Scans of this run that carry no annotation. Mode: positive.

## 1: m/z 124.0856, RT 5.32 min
```text
• [124.087]=1000
• [84.961]=44
• [109.029]=35
• [107.066]=33
• [113.966]=25
• [104.030]=25
• [84.044]=21
```

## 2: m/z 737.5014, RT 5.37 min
```text
• [737.505]=1000
• [184.076]=113
• [405.167]=43
• [327.132]=31
• [734.571]=30
• [123.043]=29
• [304.265]=29
• [346.215]=29
• [89.057]=28
• [511.371]=28
• [114.943]=28
• [452.029]=28
• [694.999]=28
• [287.092]=27
```

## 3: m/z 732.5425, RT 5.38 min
```text
• [117.088]=1000
• [184.076]=887
• [537.076]=755
• [467.114]=566
• [262.042]=547
• [297.943]=510
• [715.522]=510
• [689.151]=491
• [144.105]=472
• [258.906]=472
• [678.084]=472
• [175.132]=453
• [283.133]=453
• [555.105]=453
```

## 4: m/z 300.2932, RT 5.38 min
```text
• [282.280]=1000
• [120.080]=132
• [282.243]=119
• [283.279]=119
• [263.048]=113
• [283.179]=113
• [222.039]=109
• [127.061]=106
• [104.069]=86
• [281.028]=86
• [218.906]=83
• [253.830]=83
• [264.270]=83
• [93.075]=79
```

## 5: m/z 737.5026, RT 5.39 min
```text
• [737.505]=1000
• [395.067]=21
• [184.071]=21
• [734.585]=21
• [298.133]=19
• [179.048]=18
• [703.674]=17
• [233.177]=17
• [690.975]=17
• [99.075]=16
• [734.732]=16
• [170.921]=16
• [734.488]=16
• [173.003]=15
```

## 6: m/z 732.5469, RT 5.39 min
```text
• [732.546]=1000
• [175.130]=481
• [117.091]=474
• [184.075]=378
• [573.869]=276
• [484.135]=224
• [102.055]=199
• [576.252]=186
• [338.112]=179
• [623.089]=179
• [369.205]=173
• [372.017]=173
• [502.330]=173
• [191.076]=167
```

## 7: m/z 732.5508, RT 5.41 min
```text
• [732.548]=1000
• [175.137]=388
• [281.857]=309
• [396.486]=217
• [543.148]=217
• [111.065]=211
• [351.400]=204
• [104.108]=191
• [337.939]=191
• [430.052]=191
• [607.973]=191
• [685.339]=191
• [83.087]=184
• [335.002]=184
```

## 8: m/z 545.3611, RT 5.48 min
```text
• [385.174]=1000
• [110.090]=973
• [440.248]=919
• [503.187]=919
• [333.013]=865
• [130.047]=838
• [162.107]=838
• [271.052]=838
• [86.096]=811
• [338.030]=784
• [469.048]=784
• [226.922]=757
• [210.827]=729
• [378.876]=729
```

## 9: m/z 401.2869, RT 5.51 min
```text
• [401.288]=1000
• [399.302]=261
• [382.018]=86
• [269.983]=51
• [326.292]=51
• [339.692]=50
• [117.003]=48
• [268.924]=45
• [174.068]=42
• [115.957]=40
• [367.007]=40
• [381.156]=40
• [184.074]=38
• [203.019]=35
```

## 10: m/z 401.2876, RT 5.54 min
```text
• [401.291]=1000
• [399.301]=127
• [215.018]=119
• [133.061]=109
• [169.088]=85
• [303.184]=70
• [214.081]=67
• [252.889]=65
• [399.464]=65
• [115.960]=62
• [173.052]=62
• [200.099]=62
• [200.998]=62
• [340.235]=62
```

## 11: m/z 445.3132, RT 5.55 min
```text
• [445.314]=1000
• [167.841]=171
• [410.225]=93
• [443.325]=82
• [360.986]=76
• [242.052]=74
• [389.170]=72
• [367.289]=68
• [378.089]=65
• [237.128]=63
• [241.109]=61
• [400.251]=61
• [129.100]=59
• [274.903]=57
```

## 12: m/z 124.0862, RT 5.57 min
```text
• [124.087]=1000
• [84.043]=86
```

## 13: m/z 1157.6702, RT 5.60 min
```text
• [283.190]=1000
• [301.200]=997
• [155.142]=298
• [447.260]=282
• [284.194]=277
• [255.226]=209
• [302.203]=115
• [721.363]=111
• [575.310]=110
• [411.242]=108
• [111.043]=94
• [301.154]=92
• [156.149]=86
• [293.112]=84
```

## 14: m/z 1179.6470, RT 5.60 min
```text
• [1179.653]=1000
• [1033.594]=150
• [1132.651]=118
• [337.108]=114
• [283.197]=100
• [616.295]=96
• [907.411]=89
• [761.356]=80
• [217.092]=76
• [284.101]=71
• [284.194]=71
• [184.073]=69
• [834.106]=67
• [294.143]=65
```

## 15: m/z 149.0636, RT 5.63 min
```text
• [105.034]=1000
• [90.933]=190
• [121.061]=108
• [131.023]=108
• [112.046]=105
• [120.070]=82
```

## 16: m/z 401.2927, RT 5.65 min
```text
• [401.290]=1000
• [399.310]=453
• [399.072]=140
• [195.100]=125
• [378.009]=115
• [338.905]=97
• [288.156]=94
• [129.021]=88
• [215.175]=88
• [187.115]=85
• [145.099]=79
• [207.096]=79
• [257.010]=79
• [134.998]=76
```

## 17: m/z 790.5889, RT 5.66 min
```text
• [790.587]=1000
• [117.089]=857
• [184.073]=438
• [168.037]=409
• [445.253]=362
• [242.870]=305
• [175.132]=295
• [437.024]=286
• [710.665]=286
• [169.030]=276
• [245.851]=276
• [485.155]=276
• [291.197]=267
• [485.408]=257
```

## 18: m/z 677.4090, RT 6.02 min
```text
• [365.136]=1000
• [337.105]=466
• [677.407]=379
• [366.142]=239
• [338.104]=126
• [184.072]=72
• [674.437]=65
• [476.286]=62
• [234.029]=57
• [538.518]=57
• [414.112]=56
• [473.416]=56
• [307.164]=54
• [632.411]=54
```

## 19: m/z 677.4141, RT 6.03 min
```text
• [365.135]=1000
• [337.103]=453
• [677.410]=393
• [366.146]=185
• [338.107]=97
• [537.506]=63
• [337.064]=60
• [293.917]=44
• [501.327]=44
• [187.913]=39
• [493.179]=39
• [536.489]=38
• [589.352]=38
• [572.049]=35
```

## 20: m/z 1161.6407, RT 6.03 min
```text
• [1161.646]=1000
• [1158.516]=121
• [457.242]=111
• [468.319]=108
• [305.156]=102
• [689.279]=99
• [525.305]=96
• [679.066]=93
• [713.188]=93
• [1159.877]=93
• [377.186]=90
• [166.084]=87
• [181.064]=87
• [120.083]=84
```

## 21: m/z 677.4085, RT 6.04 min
```text
• [365.135]=1000
• [677.412]=375
• [337.103]=373
• [366.141]=235
• [338.104]=135
• [365.094]=86
• [538.498]=75
• [111.046]=73
• [255.238]=66
• [123.123]=57
• [651.859]=56
• [391.965]=51
• [325.107]=49
• [363.231]=48
```

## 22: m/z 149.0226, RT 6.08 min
```text
• [149.022]=1000
• [105.032]=601
```

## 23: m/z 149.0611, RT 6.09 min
```text
• [149.059]=1000
• [105.033]=278
• [140.012]=51
• [140.954]=47
• [77.038]=44
• [130.085]=33
```

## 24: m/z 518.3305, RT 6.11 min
```text
• [459.248]=1000
• [515.314]=511
• [146.981]=330
• [460.259]=317
• [516.329]=253
• [515.273]=244
• [313.279]=217
• [479.352]=172
• [189.052]=163
• [168.939]=145
• [185.086]=145
• [467.221]=145
• [516.284]=136
• [227.130]=127
```

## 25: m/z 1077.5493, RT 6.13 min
```text
• [1077.556]=1000
• [217.103]=102
• [931.482]=94
• [104.103]=83
• [1073.585]=67
• [547.260]=65
• [265.252]=61
• [391.017]=61
• [199.098]=58
• [862.116]=58
• [283.261]=54
• [625.155]=50
• [703.844]=48
• [190.993]=46
```

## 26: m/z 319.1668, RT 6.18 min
```text
• [150.063]=1000
• [277.152]=585
• [184.071]=538
• [307.155]=523
• [228.203]=492
• [268.147]=492
• [274.169]=492
• [247.128]=446
• [317.128]=415
• [149.055]=400
• [176.059]=385
• [297.167]=385
• [123.028]=369
• [152.077]=369
```

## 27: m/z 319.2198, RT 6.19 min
```text
• [319.224]=1000
• [277.158]=116
• [292.198]=85
• [151.071]=83
• [152.082]=83
• [177.018]=74
• [159.006]=69
• [149.060]=66
• [262.064]=66
• [89.063]=63
• [219.051]=61
• [221.026]=58
• [173.094]=55
• [212.916]=55
```

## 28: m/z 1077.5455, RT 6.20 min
```text
• [1077.548]=1000
• [931.475]=297
• [232.125]=220
• [932.487]=190
• [518.315]=147
• [129.046]=140
• [293.125]=137
• [214.116]=120
• [717.362]=107
• [324.070]=93
• [337.105]=93
• [392.663]=90
• [1075.028]=90
• [459.260]=87
```

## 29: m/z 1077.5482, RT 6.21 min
```text
• [1077.549]=1000
• [1015.583]=105
• [731.423]=96
• [909.522]=94
• [983.885]=89
• [231.023]=85
• [497.332]=85
• [1075.968]=85
• [603.206]=82
• [240.093]=78
• [912.205]=78
• [931.480]=73
• [473.265]=65
• [741.014]=65
```

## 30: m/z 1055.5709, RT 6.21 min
```text
• [231.124]=1000
• [213.111]=824
• [232.126]=243
• [104.110]=176
• [111.043]=162
• [377.177]=154
• [239.088]=129
• [359.167]=129
• [402.293]=126
• [214.120]=115
• [148.068]=106
• [239.240]=103
• [347.257]=98
• [238.938]=92
```

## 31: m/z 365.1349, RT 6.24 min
```text
• [365.137]=1000
• [363.172]=34
• [203.063]=32
• [302.052]=32
• [363.276]=32
• [160.087]=31
• [133.085]=30
• [253.946]=24
• [274.014]=24
• [227.025]=23
• [226.107]=22
• [255.147]=22
• [294.178]=22
• [241.038]=19
```

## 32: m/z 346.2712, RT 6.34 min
```text
• [346.270]=1000
• [164.074]=185
• [163.078]=126
• [307.048]=119
• [344.200]=101
• [179.140]=84
• [321.195]=69
• [215.021]=64
• [140.064]=62
• [166.064]=62
• [198.118]=62
• [329.164]=59
• [144.102]=54
• [313.120]=54
```

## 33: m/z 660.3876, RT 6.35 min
```text
• [337.105]=1000
• [338.104]=233
• [346.274]=110
• [339.111]=80
• [658.508]=58
• [337.150]=53
• [325.210]=45
• [338.213]=45
• [498.261]=45
• [339.179]=44
• [486.219]=38
• [261.143]=35
• [576.130]=35
• [161.125]=33
```

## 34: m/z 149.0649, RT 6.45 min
```text
• [105.032]=1000
• [105.013]=165
• [106.035]=101
```

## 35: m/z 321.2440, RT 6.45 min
```text
• [319.162]=1000
• [229.023]=776
• [220.937]=653
• [95.087]=571
• [286.059]=571
• [293.170]=531
• [90.979]=510
• [98.988]=510
• [297.958]=510
• [219.031]=490
• [239.920]=470
• [294.950]=449
• [273.919]=408
• [277.943]=408
```

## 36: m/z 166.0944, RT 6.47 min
```text
• [166.098]=1000
• [124.086]=396
• [143.999]=118
• [84.960]=105
• [123.059]=87
• [107.059]=82
• [125.981]=69
• [84.044]=57
• [102.971]=57
• [125.069]=49
• [162.018]=44
```

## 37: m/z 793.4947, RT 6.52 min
```text
• [793.490]=1000
• [337.103]=206
• [790.579]=176
• [747.488]=128
• [682.825]=120
• [789.542]=92
• [81.072]=81
• [355.289]=81
• [139.075]=78
• [490.950]=78
• [594.200]=78
• [213.109]=75
• [227.149]=72
• [678.896]=70
```

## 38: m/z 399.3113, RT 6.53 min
```text
• [399.308]=1000
• [397.302]=129
• [85.028]=102
• [115.960]=63
• [341.267]=61
• [378.000]=60
• [340.694]=54
• [329.195]=50
• [317.177]=47
• [367.011]=47
• [387.001]=47
• [397.225]=47
• [157.011]=45
• [282.052]=45
```

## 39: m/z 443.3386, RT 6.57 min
```text
• [443.337]=1000
• [339.033]=52
• [379.007]=49
• [377.277]=46
• [210.166]=43
• [441.314]=43
• [187.077]=40
• [137.919]=38
• [136.002]=35
• [139.108]=35
• [168.987]=35
• [365.129]=35
• [80.942]=34
• [423.354]=34
```

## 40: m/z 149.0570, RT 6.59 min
```text
• [149.059]=1000
• [105.033]=257
• [89.029]=76
• [130.085]=62
```

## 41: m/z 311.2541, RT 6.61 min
```text
• [311.255]=1000
• [144.058]=89
• [105.032]=80
• [115.032]=73
• [291.897]=73
• [191.065]=67
• [250.086]=67
• [309.135]=67
• [163.079]=55
• [271.156]=55
• [266.189]=52
• [275.276]=52
• [149.063]=49
```

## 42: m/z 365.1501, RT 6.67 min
```text
• [227.979]=1000
• [226.947]=933
• [158.964]=900
• [322.167]=900
• [320.189]=800
• [90.977]=767
• [350.236]=767
• [178.960]=700
• [254.923]=700
• [150.982]=667
• [363.245]=667
• [99.987]=600
• [243.099]=567
• [255.994]=533
```

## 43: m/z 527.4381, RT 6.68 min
```text
• [327.203]=1000
• [527.443]=319
• [525.345]=316
• [89.059]=132
• [509.402]=132
• [133.086]=126
• [184.073]=120
• [177.103]=117
• [186.080]=91
• [350.987]=91
• [328.218]=88
• [229.877]=85
• [510.396]=85
• [86.102]=82
```

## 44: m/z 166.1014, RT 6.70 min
```text
• [124.086]=1000
• [84.959]=227
• [125.073]=147
• [107.060]=82
• [124.150]=61
• [120.982]=54
• [80.948]=40
```

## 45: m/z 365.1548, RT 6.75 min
```text
• [363.236]=1000
• [310.136]=815
• [282.069]=685
• [347.127]=648
• [222.880]=426
• [345.199]=370
• [284.927]=333
• [226.942]=315
```

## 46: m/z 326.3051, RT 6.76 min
```text
• [326.302]=1000
• [97.103]=127
• [308.286]=114
• [211.042]=111
• [267.235]=107
• [195.129]=101
• [275.070]=94
• [83.084]=91
• [162.112]=91
• [186.221]=88
• [174.981]=85
• [256.082]=85
• [311.321]=85
• [324.192]=85
```

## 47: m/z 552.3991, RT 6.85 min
```text
• [233.174]=1000
• [291.727]=513
• [186.124]=500
• [522.809]=500
• [99.081]=447
• [378.410]=447
• [244.176]=434
• [80.940]=421
• [85.023]=408
• [507.385]=408
• [176.135]=395
• [155.007]=382
• [294.958]=382
• [427.311]=382
```

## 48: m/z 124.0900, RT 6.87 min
```text
• [124.088]=1000
• [84.917]=40
• [107.077]=31
• [84.044]=23
```

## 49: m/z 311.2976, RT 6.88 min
```text
• [149.057]=1000
• [309.186]=866
• [293.284]=808
• [133.105]=731
• [266.097]=712
• [97.067]=654
• [77.005]=615
• [270.290]=596
• [83.090]=558
• [261.152]=558
• [177.131]=519
• [123.085]=500
• [80.948]=462
• [88.037]=443
```

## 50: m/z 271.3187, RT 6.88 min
```text
• [85.096]=1000
• [254.026]=766
• [227.094]=659
• [142.947]=638
• [231.130]=574
• [169.035]=532
• [149.111]=489
• [217.074]=489
• [202.819]=468
• [229.213]=468
• [234.227]=468
• [154.017]=447
• [201.998]=447
• [137.091]=426
```

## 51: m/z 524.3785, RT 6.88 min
```text
• [184.074]=1000
• [524.373]=247
• [185.077]=149
• [337.101]=143
• [522.350]=143
• [454.820]=103
• [522.391]=96
• [182.091]=88
• [360.911]=88
• [116.037]=85
• [307.149]=69
• [212.892]=64
• [244.088]=64
• [99.044]=61
```

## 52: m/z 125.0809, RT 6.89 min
```text
• [125.085]=1000
• [83.061]=126
• [84.048]=94
• [84.962]=75
• [101.950]=67
• [105.046]=62
• [108.048]=46
```

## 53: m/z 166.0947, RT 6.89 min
```text
• [166.096]=1000
• [124.088]=452
• [148.087]=79
• [125.070]=70
• [123.083]=62
• [143.997]=56
• [107.051]=50
• [101.069]=48
• [85.035]=45
• [120.078]=39
• [80.951]=31
• [134.060]=31
```

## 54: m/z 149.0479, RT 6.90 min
```text
• [105.034]=1000
• [75.995]=506
• [124.969]=432
• [95.048]=395
• [127.037]=395
• [106.036]=272
```

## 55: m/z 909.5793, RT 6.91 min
```text
• [909.572]=1000
• [863.556]=141
• [751.110]=124
• [905.645]=121
• [906.640]=117
• [906.466]=111
• [432.238]=104
• [824.036]=101
• [297.336]=97
• [333.070]=94
• [581.993]=94
• [700.443]=94
• [800.986]=94
• [805.539]=94
```

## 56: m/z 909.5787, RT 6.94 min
```text
• [909.575]=1000
• [905.611]=133
• [863.586]=122
• [906.626]=100
• [126.023]=80
• [164.133]=73
• [168.036]=71
• [442.029]=69
• [886.767]=69
• [233.171]=67
• [175.125]=60
• [805.529]=60
• [505.241]=55
• [863.545]=55
```

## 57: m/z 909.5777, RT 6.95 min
```text
• [909.576]=1000
• [203.128]=79
• [863.560]=79
• [905.614]=78
• [783.805]=58
• [906.622]=55
• [168.039]=52
• [218.993]=49
• [729.563]=47
• [141.071]=45
• [224.993]=45
• [504.894]=45
• [264.268]=44
• [595.289]=42
```

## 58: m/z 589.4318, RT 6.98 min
```text
• [589.429]=1000
• [337.105]=125
• [343.162]=122
• [504.969]=122
• [149.062]=119
• [184.083]=105
• [586.296]=102
• [181.067]=98
• [265.130]=85
• [463.374]=85
• [197.046]=81
• [283.263]=81
• [299.139]=81
• [191.058]=75
```

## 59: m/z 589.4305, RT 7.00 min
```text
• [589.428]=1000
• [343.165]=183
• [344.165]=101
• [586.473]=94
• [337.109]=85
• [279.861]=76
• [337.076]=76
• [332.038]=69
• [110.107]=67
• [198.975]=67
• [549.110]=67
• [264.123]=63
• [372.978]=60
• [343.137]=58
```

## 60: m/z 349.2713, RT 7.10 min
```text
• [349.269]=1000
• [347.194]=105
• [303.976]=90
• [180.061]=72
• [203.102]=67
• [110.072]=62
• [124.072]=62
• [200.086]=62
• [340.220]=62
• [151.096]=60
• [333.295]=60
• [151.979]=57
• [189.049]=57
• [134.998]=50
```

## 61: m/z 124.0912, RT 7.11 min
```text
• [83.061]=1000
• [109.096]=883
• [107.056]=824
• [96.081]=794
```

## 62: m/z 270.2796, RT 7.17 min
```text
• [270.282]=1000
• [230.142]=143
• [127.075]=84
• [254.168]=84
• [192.042]=78
• [231.122]=78
• [228.136]=75
• [178.015]=71
• [166.971]=56
• [150.102]=50
```

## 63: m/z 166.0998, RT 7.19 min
```text
• [166.097]=1000
• [124.087]=702
• [124.067]=105
• [148.086]=86
• [125.090]=80
• [108.998]=70
• [162.002]=58
• [143.987]=53
• [136.090]=49
• [81.042]=47
• [84.959]=45
• [125.074]=45
• [147.119]=45
• [149.041]=43
```

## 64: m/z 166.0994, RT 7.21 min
```text
• [166.098]=1000
• [124.086]=962
• [102.972]=105
• [148.110]=95
• [149.073]=80
• [125.073]=63
• [84.030]=57
• [107.057]=57
• [138.066]=57
• [83.062]=40
• [123.078]=40
• [162.006]=40
• [108.004]=34
```

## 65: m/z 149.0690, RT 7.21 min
```text
• [105.035]=1000
• [106.037]=370
• [95.050]=250
```

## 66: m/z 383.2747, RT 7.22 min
```text
• [383.279]=1000
• [381.192]=114
• [145.096]=94
• [362.183]=88
• [326.021]=85
• [149.057]=70
• [324.128]=70
• [224.143]=67
• [339.112]=67
• [381.435]=67
• [128.103]=64
• [363.327]=64
• [371.650]=64
• [255.969]=58
```

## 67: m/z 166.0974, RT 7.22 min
```text
• [166.097]=1000
• [124.087]=775
• [125.085]=149
• [107.046]=69
• [81.041]=58
• [126.111]=48
• [102.968]=45
• [150.059]=45
• [149.130]=43
• [151.015]=39
```

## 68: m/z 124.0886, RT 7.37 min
```text
• [124.087]=1000
• [83.060]=26
• [107.058]=7
```

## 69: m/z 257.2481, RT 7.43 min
```text
• [257.251]=1000
• [97.103]=164
• [89.065]=148
• [103.075]=134
• [105.066]=111
• [173.155]=108
• [102.070]=102
• [154.826]=102
• [95.086]=98
• [111.031]=95
• [117.085]=95
• [111.082]=92
• [139.114]=92
• [241.078]=85
```

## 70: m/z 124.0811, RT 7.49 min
```text
• [83.062]=1000
• [107.061]=613
• [110.986]=548
• [84.043]=500
• [116.968]=371
```

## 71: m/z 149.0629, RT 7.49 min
```text
• [149.059]=1000
• [105.034]=256
• [139.008]=65
• [131.061]=63
• [77.041]=53
```

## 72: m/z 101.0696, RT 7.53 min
```text
• [101.072]=1000
• [97.513]=79
```

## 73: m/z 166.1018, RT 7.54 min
```text
• [124.088]=1000
• [166.099]=785
• [125.088]=198
• [110.028]=83
• [105.034]=62
• [139.060]=50
• [84.082]=45
• [107.060]=43
• [125.036]=39
```

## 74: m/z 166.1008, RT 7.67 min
```text
• [124.088]=1000
• [125.071]=206
• [151.051]=69
• [149.064]=67
• [151.012]=47
• [127.050]=43
• [148.059]=39
• [120.081]=36
```

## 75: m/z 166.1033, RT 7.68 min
```text
• [124.088]=1000
• [84.964]=56
• [81.042]=49
• [125.074]=49
• [143.013]=46
• [151.024]=41
• [151.163]=34
• [124.057]=31
• [126.002]=31
• [148.086]=31
```

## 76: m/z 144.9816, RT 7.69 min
```text
• [121.967]=1000
• [85.040]=152
• [144.980]=126
• [104.046]=105
• [131.961]=95
• [123.967]=69
```

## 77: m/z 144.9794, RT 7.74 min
```text
• [121.966]=1000
• [144.981]=248
• [131.962]=142
• [104.033]=45
• [123.959]=43
• [103.955]=34
```

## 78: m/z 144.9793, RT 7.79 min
```text
• [121.966]=1000
• [123.963]=163
• [131.961]=151
• [104.046]=140
• [144.982]=138
• [85.038]=116
• [118.093]=67
• [90.932]=38
```

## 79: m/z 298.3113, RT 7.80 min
```text
• [298.314]=1000
• [256.258]=138
• [254.285]=97
• [282.178]=82
• [117.075]=74
• [134.102]=69
• [251.161]=69
• [261.190]=67
• [184.886]=62
• [236.089]=62
• [175.144]=59
• [215.153]=49
• [85.097]=46
• [213.110]=46
```

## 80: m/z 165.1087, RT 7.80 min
```text
• [124.087]=1000
• [165.112]=486
• [125.087]=180
• [124.978]=68
• [107.964]=66
• [148.075]=56
• [149.078]=51
• [149.110]=40
```

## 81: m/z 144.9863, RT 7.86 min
```text
• [121.966]=1000
• [104.044]=130
• [85.040]=84
• [131.962]=69
• [120.966]=52
• [135.990]=34
```

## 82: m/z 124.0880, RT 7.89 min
```text
• [124.087]=1000
• [83.062]=13
```

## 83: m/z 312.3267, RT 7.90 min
```text
• [312.331]=1000
• [149.061]=514
• [270.276]=126
• [111.115]=61
• [288.184]=59
• [131.123]=58
• [275.232]=56
• [151.096]=52
• [244.009]=52
• [88.074]=50
• [131.087]=46
• [160.965]=45
• [147.016]=43
• [227.125]=41
```

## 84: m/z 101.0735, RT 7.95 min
```text
• [101.071]=1000
• [97.028]=119
• [83.084]=51
```

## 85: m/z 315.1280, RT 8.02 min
```text
• [149.060]=1000
• [105.034]=246
• [150.065]=118
• [100.111]=54
• [313.164]=42
• [166.096]=39
• [172.093]=39
• [192.092]=39
• [159.080]=36
• [261.127]=33
• [181.094]=31
• [271.149]=31
• [272.151]=31
• [279.229]=31
```

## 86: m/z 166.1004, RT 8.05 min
```text
• [124.088]=1000
• [166.098]=886
• [125.085]=43
• [122.081]=33
• [125.061]=32
```

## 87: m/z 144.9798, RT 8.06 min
```text
• [121.967]=1000
• [144.980]=244
• [104.046]=104
```

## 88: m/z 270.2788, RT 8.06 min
```text
• [270.282]=1000
• [230.138]=99
• [80.946]=51
• [229.220]=39
• [83.020]=36
• [252.979]=35
• [145.107]=33
• [86.102]=32
• [153.091]=28
• [252.268]=25
• [158.074]=23
• [231.121]=23
• [83.083]=21
```

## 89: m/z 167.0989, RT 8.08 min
```text
• [124.086]=1000
• [125.080]=147
• [108.063]=64
• [133.972]=62
• [149.092]=61
• [107.063]=59
• [124.056]=53
• [111.068]=49
• [125.963]=41
• [89.059]=33
• [141.065]=33
```

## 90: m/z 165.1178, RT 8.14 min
```text
• [124.089]=1000
• [165.114]=449
• [148.087]=315
• [136.098]=86
• [147.094]=76
• [120.087]=73
• [125.088]=73
• [147.051]=61
```

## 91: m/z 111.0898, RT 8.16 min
```text
• [97.011]=1000
• [111.093]=735
• [106.016]=672
• [88.004]=344
• [98.005]=296
• [107.013]=292
• [109.025]=134
• [100.015]=123
• [89.005]=99
• [86.940]=91
• [88.863]=91
• [109.003]=63
```

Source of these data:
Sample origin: Homo sapiens
Instrument: impact
Study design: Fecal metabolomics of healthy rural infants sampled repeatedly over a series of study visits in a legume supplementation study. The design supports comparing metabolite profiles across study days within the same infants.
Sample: extract: ethanol-water (9:1); clinical group: healthy; method: C18 reverse phase, ESI positive, Maxis Impact HD; material: feces; time: day 24
Project: Malawi Legume Study
MassIVE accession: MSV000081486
